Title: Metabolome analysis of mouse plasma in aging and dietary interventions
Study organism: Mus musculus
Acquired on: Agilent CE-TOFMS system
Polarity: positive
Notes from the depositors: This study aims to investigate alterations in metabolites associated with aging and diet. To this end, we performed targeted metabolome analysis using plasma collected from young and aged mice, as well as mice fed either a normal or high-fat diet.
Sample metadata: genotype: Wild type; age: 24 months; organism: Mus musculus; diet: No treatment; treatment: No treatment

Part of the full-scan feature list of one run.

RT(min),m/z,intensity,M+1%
16.96,101.012,2.2e3,-
16.97,69.000,4.8e3,-
16.98,97.172,5.1e3,-
16.98,67.347,2.5e3,-
16.99,66.277,7.6e3,-
17.02,369.302,4.6e3,-
17.03,129.029,8.0e3,-
17.03,64.923,2.2e3,-
17.04,129.033,7.3e3,-
17.06,116.996,5.5e3,-
17.06,135.024,3.6e3,-
17.06,64.896,2.4e3,-
17.07,197.229,2.1e3,-
17.08,457.353,2.8e3,-
17.08,267.229,2.4e3,-
17.09,66.554,5.1e3,-
17.09,68.068,2.6e3,-
17.10,69.000,5.0e3,-
17.10,66.785,3.7e3,-
17.10,117.010,2.7e3,-
17.10,87.081,2.6e3,-
17.12,165.063,6.0e3,-
17.12,84.077,2.1e3,-
17.14,66.484,5.3e3,-
17.14,64.019,2.6e3,-
17.15,66.526,5.0e3,-
17.15,377.323,2.8e3,-
17.16,66.230,8.1e3,-
17.16,107.073,3.5e3,-
17.16,60.081,2.2e3,-
17.19,66.024,8.6e3,-
17.20,129.033,6.5e3,-
17.22,116.996,4.4e3,-
17.23,165.059,6.4e3,-
17.23,104.071,6.0e3,-
17.24,148.062,7.2e3,-
17.25,68.022,4.2e3,-
17.26,116.986,4.8e3,-
17.26,67.314,2.7e3,-
17.26,64.020,2.4e3,-
